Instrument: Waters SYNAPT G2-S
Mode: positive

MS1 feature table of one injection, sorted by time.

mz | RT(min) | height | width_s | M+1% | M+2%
274.176 | 7.49 | 3.1e2 | 2 | - | -
150.111 | 7.49 | 3.1e2 | 1 | - | -
98.975 | 7.49 | 2.6e2 | 1 | - | -
421.232 | 7.49 | 2.8e2 | 1 | - | -
503.279 | 7.50 | 2.8e2 | 4 | - | -
433.233 | 7.50 | 2.6e2 | 1 | - | -
447.265 | 7.51 | 4.5e2 | 2 | - | -
170.128 | 7.51 | 2.6e2 | 1 | - | -
359.157 | 7.52 | 3.1e2 | 4 | - | -
421.233 | 7.52 | 3.1e2 | 3 | - | -
347.161 | 7.52 | 2.6e2 | 3 | - | -
296.092 | 7.53 | 2.6e2 | 3 | - | -
419.227 | 7.53 | 2.5e2 | 3 | - | -
361.167 | 7.53 | 2.8e2 | 5 | - | -
258.113 | 7.57 | 3.1e2 | 2 | - | -
347.162 | 7.57 | 3.7e2 | 1 | - | -
529.296 | 7.57 | 3.5e2 | 4 | - | -
421.231 | 7.58 | 2.8e2 | 2 | - | -
325.210 | 7.58 | 2.9e2 | 1 | - | -
189.056 | 7.58 | 3.0e2 | 1 | - | -
171.148 | 7.58 | 2.9e2 | 1 | - | -
258.111 | 7.58 | 3.0e2 | 4 | - | -
268.175 | 7.59 | 2.6e2 | 2 | - | -
244.639 | 7.59 | 3.7e2 | 2 | - | -
298.104 | 7.61 | 3.1e2 | 3 | - | -
244.642 | 7.61 | 2.6e2 | 3 | - | -
216.065 | 7.62 | 2.9e2 | 1 | - | -
447.267 | 7.62 | 3.5e2 | 2 | - | -
170.127 | 7.62 | 3.3e2 | 3 | - | -
503.285 | 7.63 | 2.8e2 | 2 | - | -
292.136 | 7.63 | 3.8e2 | 3 | - | -
171.110 | 7.64 | 3.0e2 | 2 | - | -
359.162 | 7.64 | 3.1e2 | 2 | - | -
558.315 | 7.65 | 2.9e2 | 1 | - | -
464.239 | 7.67 | 3.3e2 | 2 | - | -
331.210 | 7.67 | 2.6e2 | 1 | - | -
347.159 | 7.68 | 2.9e2 | 4 | - | -
529.296 | 7.68 | 2.6e2 | 2 | - | -
216.064 | 7.68 | 2.6e2 | 1 | - | -
111.091 | 7.68 | 4.2e2 | 1 | - | -
503.282 | 7.69 | 3.2e2 | 2 | - | -
463.246 | 7.69 | 3.1e2 | 1 | - | -
432.199 | 7.69 | 3.0e2 | 1 | - | -
421.227 | 7.69 | 2.9e2 | 1 | - | -
388.175 | 7.69 | 3.9e2 | 3 | - | -
463.239 | 7.70 | 4.9e2 | 1 | - | -
493.276 | 7.70 | 3.0e2 | 3 | - | -
274.176 | 7.70 | 2.6e2 | 2 | - | -
171.147 | 7.70 | 3.4e2 | 1 | - | -
325.207 | 7.71 | 2.6e2 | 1 | - | -
388.171 | 7.71 | 3.4e2 | 4 | - | -
111.091 | 7.72 | 3.7e2 | 4 | - | -
359.158 | 7.73 | 4.9e2 | 4 | - | -
274.177 | 7.73 | 4.6e2 | 1 | - | -
492.266 | 7.73 | 3.4e2 | 2 | - | -
147.010 | 7.73 | 4.7e2 | 2 | - | -
170.127 | 7.74 | 3.1e2 | 4 | - | -
59.060 | 7.74 | 3.0e2 | 5 | - | -
298.104 | 7.78 | 3.2e2 | 3 | 23 | -
449.249 | 7.78 | 3.0e2 | 1 | - | -
489.257 | 7.79 | 3.2e2 | 5 | - | -
331.208 | 7.79 | 4.7e2 | 1 | - | -
361.175 | 7.80 | 4.2e2 | 2 | - | -
463.244 | 7.80 | 3.0e2 | 5 | - | -
258.112 | 7.80 | 2.8e2 | 5 | - | -
447.270 | 7.81 | 3.4e2 | 2 | - | -
268.174 | 7.81 | 2.6e2 | 2 | - | -
189.055 | 7.81 | 2.7e2 | 2 | - | -
171.147 | 7.82 | 3.2e2 | 4 | - | -
576.321 | 7.82 | 2.8e2 | 2 | - | -
432.199 | 7.82 | 2.6e2 | 2 | - | -
463.246 | 7.84 | 2.6e2 | 2 | - | -
170.127 | 7.84 | 3.7e2 | 2 | - | -
361.176 | 7.84 | 4.1e2 | 2 | 37 | -
125.107 | 7.84 | 2.5e2 | 2 | - | -
489.252 | 7.85 | 2.7e2 | 3 | - | -
292.135 | 7.86 | 4.0e2 | 8 | - | -
244.638 | 7.87 | 4.7e2 | 2 | - | -
359.159 | 7.87 | 3.8e2 | 3 | - | -
514.289 | 7.87 | 2.6e2 | 2 | - | -
274.177 | 7.88 | 4.0e2 | 1 | - | -
558.314 | 7.88 | 3.0e2 | 3 | - | -
216.065 | 7.88 | 2.6e2 | 2 | - | -
331.208 | 7.89 | 3.1e2 | 2 | - | -
111.091 | 7.90 | 3.5e2 | 10 | - | -
449.247 | 7.90 | 2.7e2 | 1 | - | -
444.247 | 7.90 | 3.0e2 | 2 | - | -
170.126 | 7.90 | 3.0e2 | 1 | - | -
361.172 | 7.90 | 4.3e2 | 3 | - | -
388.175 | 7.91 | 4.6e2 | 1 | - | -
503.278 | 7.91 | 3.5e2 | 2 | - | -
274.176 | 7.91 | 4.6e2 | 2 | 26 | -
298.104 | 7.92 | 4.3e2 | 3 | - | -
170.127 | 7.92 | 3.9e2 | 3 | - | -
513.302 | 7.92 | 2.6e2 | 2 | - | -
359.158 | 7.93 | 4.3e2 | 2 | 22 | -
387.189 | 7.93 | 2.8e2 | 2 | - | -
274.179 | 7.94 | 2.7e2 | 2 | - | -
489.258 | 7.94 | 3.2e2 | 5 | - | -
558.314 | 7.94 | 2.7e2 | 1 | - | -
